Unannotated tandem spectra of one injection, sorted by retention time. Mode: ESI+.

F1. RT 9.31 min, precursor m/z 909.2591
88.113:1 184.074:1 221.085:1 222.090:1 223.078:1 281.049:2 282.048:1 283.053:1 341.019:1 342.018:2 343.017:1 344.014:1 355.071:3 356.069:4 357.069:3 358.069:1 429.091:3 430.089:5 431.088:5 432.086:3 597.485:5 598.494:4 599.502:5 600.503:4 891.706:2 892.252:1 892.716:3 909.255:100

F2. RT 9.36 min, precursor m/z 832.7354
88.113:17 184.073:2 519.444:1 521.455:17 523.470:1 533.420:1 545.457:1 547.471:1 549.488:2 573.487:2 575.503:2 601.514:1 603.533:1 649.515:1 759.570:1 773.501:2 815.671:4 832.726:100

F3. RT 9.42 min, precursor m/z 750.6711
88.113:10 339.288:1 451.377:5 453.391:5 463.379:3 465.389:1 467.420:1 477.386:3 479.405:2 491.406:3 493.424:11 505.429:2 507.440:2 509.447:1 509.467:2 519.455:1 521.455:5 533.458:4 535.477:3 549.488:5 550.552:1 561.483:3 563.501:3 568.568:1 589.511:2 732.720:2 733.641:1 750.663:100

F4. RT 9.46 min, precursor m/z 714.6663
183.173:3 239.236:2 411.329:2 411.346:4 412.353:12 413.354:10 439.378:27 440.382:88 441.385:76 467.411:8 468.413:25 469.416:27 495.443:20 496.444:74 497.446:100 523.465:3 524.473:18 525.476:26 551.502:3 552.508:14 553.511:29 581.546:2 599.494:2

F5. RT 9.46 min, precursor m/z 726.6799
88.113:19 326.317:5 427.378:11 439.372:16 441.401:8 453.390:9 453.403:4 467.409:68 481.427:76 495.435:10 495.455:6 509.453:100 521.459:12 523.472:13 526.465:4 537.494:4 667.468:19 691.642:7 709.496:5

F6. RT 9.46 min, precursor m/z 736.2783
109.096:2 184.072:4 184.079:9 185.076:2 186.077:3 257.212:2 263.241:2 369.352:5 391.288:2 431.289:18 437.353:10 437.399:6 439.331:6 439.377:63 439.413:12 463.371:20 491.401:12 495.443:13 519.437:100 521.459:9 549.490:9 575.511:9 594.164:9 617.195:9 618.166:2 640.161:14 701.568:55 719.591:5

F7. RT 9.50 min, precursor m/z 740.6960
439.378:40 440.382:100 441.384:84 465.394:18 466.396:54 467.400:62 468.413:12 469.416:11 493.425:6 494.427:19 495.433:27 496.443:15 497.447:17 521.456:17 522.459:64 523.463:98 524.478:3 525.479:4 549.489:3 550.492:12 551.494:21 577.521:6 578.524:25 579.524:66 723.642:8

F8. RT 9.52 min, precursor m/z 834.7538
88.075:1 88.113:65 184.073:1 521.456:1 547.471:1 549.488:1 575.502:13 577.516:1 603.531:4 817.684:1 832.083:1 834.749:100

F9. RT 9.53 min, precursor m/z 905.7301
59.064:2 88.113:1 184.072:3 221.083:1 281.054:1 341.025:1 355.068:2 429.088:3 467.412:1 519.445:1 547.466:1 606.519:1 769.624:1 769.648:1 771.640:1 785.599:1 804.705:1 818.684:1 818.705:1 820.648:3 823.670:1 845.618:29 846.603:1 846.627:1 846.654:1 847.678:2 861.563:1 905.720:100

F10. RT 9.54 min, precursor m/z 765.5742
183.174:2 263.237:4 264.240:3 464.381:2 465.394:31 466.397:48 467.410:69 468.412:100 491.410:25 492.413:49 493.424:4 494.429:7 495.440:1 496.442:3 519.441:31 520.444:66 521.456:7 522.459:12 547.472:27 548.475:72 550.491:4 575.503:17 576.506:58 603.535:6 604.538:25 730.644:2 748.653:7 763.228:2

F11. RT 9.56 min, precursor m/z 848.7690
74.100:2 88.113:1 100.114:2 101.109:2 102.129:26 184.072:2 575.508:1 577.526:1 760.585:1 761.583:9 831.718:1 846.669:2 848.761:100

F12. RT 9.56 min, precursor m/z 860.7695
88.077:1 88.114:39 547.473:1 549.487:1 561.451:1 573.485:1 575.501:1 601.518:22 603.532:1 759.566:1 843.688:1 858.019:1 860.765:100

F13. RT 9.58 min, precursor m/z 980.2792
147.064:1 207.032:1 221.084:3 281.050:8 291.232:1 295.104:1 341.017:4 355.071:7 369.121:1 415.036:2 429.088:12 503.106:10 655.492:2 963.247:2 963.730:16 980.275:100

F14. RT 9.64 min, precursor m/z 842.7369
261.222:3 314.275:2 495.439:4 496.443:6 497.447:4 519.440:13 520.443:13 521.447:12 522.460:3 523.460:3 543.438:8 545.455:100 547.471:23 568.443:3 569.447:4 571.471:12 573.487:3 577.512:2 597.486:14 599.502:54 600.504:5 601.516:15 603.526:3 625.518:7 627.526:3 807.680:7 821.662:2 825.692:50

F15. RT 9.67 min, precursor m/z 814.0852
88.113:5 89.118:2 125.000:3 184.074:100 185.075:6 203.178:1 493.429:16 515.407:2 517.423:16 519.445:5 541.417:4 575.520:5 597.487:6 629.545:2 778.111:4 795.672:15 796.644:6 797.654:9 811.948:4

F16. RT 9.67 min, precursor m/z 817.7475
257.211:3 261.222:8 262.224:4 339.288:3 494.426:3 517.424:39 518.427:64 519.439:50 520.443:81 521.455:43 522.458:74 544.444:5 545.455:5 546.460:12 548.474:4 571.469:4 572.473:10 573.485:5 574.489:12 575.499:6 576.505:13 599.502:39 600.505:100 601.519:7 602.521:20 782.670:15 800.681:71 815.091:3

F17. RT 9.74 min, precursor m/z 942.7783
203.179:6 269.226:5 287.236:6 311.255:12 337.276:7 595.469:4 597.486:77 599.504:6 601.518:5 603.529:4 621.486:100 623.500:41 643.469:4 645.485:11 647.505:15 649.513:5 671.506:10 925.728:37

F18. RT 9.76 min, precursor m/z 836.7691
88.076:1 88.113:61 549.486:2 551.503:1 577.518:15 605.557:1 819.711:1 834.089:1 836.764:100

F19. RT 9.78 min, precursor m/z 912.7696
88.113:11 339.289:1 575.504:2 577.525:2 599.502:2 601.517:52 603.532:26 613.481:3 615.499:2 625.518:3 877.727:2 895.734:16 912.779:100

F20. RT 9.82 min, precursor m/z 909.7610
59.064:4 184.073:2 355.067:1 371.093:1 587.482:1 595.478:2 597.492:5 599.507:6 601.515:1 797.665:1 808.585:3 822.634:2 824.622:1 824.682:12 849.598:3 850.578:1 850.611:1 873.643:3 877.714:1 877.765:1 892.617:1 892.707:3 892.756:1 909.760:100

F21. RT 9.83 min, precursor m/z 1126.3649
88.113:21 1126.368:100

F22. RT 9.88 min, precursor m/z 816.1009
86.096:3 125.001:2 184.074:100 185.079:5 495.458:3 517.433:4 519.439:18 521.468:5 547.471:2 577.530:5 599.502:9 758.584:4 797.678:7 799.664:8 816.091:2

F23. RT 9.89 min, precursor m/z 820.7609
263.237:3 496.444:4 497.447:3 519.440:28 520.443:78 521.449:100 522.459:86 523.463:88 524.475:21 525.478:22 545.455:7 546.459:24 547.463:30 548.475:11 549.478:13 551.493:3 573.484:5 574.491:25 575.494:37 576.506:14 577.508:19 601.518:15 602.521:61 603.525:100 604.537:3 605.537:6 785.691:12 803.701:44

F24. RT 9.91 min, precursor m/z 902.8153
74.099:2 100.114:1 101.110:1 102.129:22 184.073:2 575.505:1 601.521:1 603.532:1 787.607:1 815.614:1 815.700:3 885.688:2 885.785:1 902.810:100

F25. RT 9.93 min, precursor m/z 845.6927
261.221:6 262.225:3 263.237:4 285.242:3 339.290:3 521.456:4 522.460:6 545.456:33 546.459:56 547.471:69 548.474:100 549.487:34 550.490:58 571.472:11 572.475:23 573.488:12 574.491:26 575.504:5 576.507:12 599.503:46 600.506:92 601.519:15 602.521:39 604.537:5 628.538:7 810.705:15 828.714:83 843.030:4

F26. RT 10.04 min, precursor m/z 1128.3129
207.031:1 221.082:3 281.052:4 295.101:1 341.019:2 355.068:11 369.120:1 415.034:1 429.087:11 503.108:4 577.121:1 651.148:1 873.187:1 1111.288:3 1128.313:100

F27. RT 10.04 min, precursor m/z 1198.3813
88.114:59 1198.382:100

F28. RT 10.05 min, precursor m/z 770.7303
183.174:2 184.074:3 314.277:2 413.357:2 440.384:2 467.410:9 468.413:24 469.417:20 495.442:31 496.443:89 497.446:100 523.477:7 524.475:21 525.482:27 551.507:10 552.506:44 553.510:62 579.535:2 580.543:10 581.544:19

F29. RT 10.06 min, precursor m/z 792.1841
130.158:6 184.077:17 493.414:12 493.432:4 495.442:89 519.439:36 547.466:21 575.488:44 616.157:4 616.186:13 617.182:100

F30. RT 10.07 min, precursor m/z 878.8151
74.099:5 75.101:1 88.113:1 100.111:1 101.109:1 102.129:26 184.071:1 551.488:1 561.483:1 577.516:1 579.537:1 605.529:1 861.699:1 878.810:100

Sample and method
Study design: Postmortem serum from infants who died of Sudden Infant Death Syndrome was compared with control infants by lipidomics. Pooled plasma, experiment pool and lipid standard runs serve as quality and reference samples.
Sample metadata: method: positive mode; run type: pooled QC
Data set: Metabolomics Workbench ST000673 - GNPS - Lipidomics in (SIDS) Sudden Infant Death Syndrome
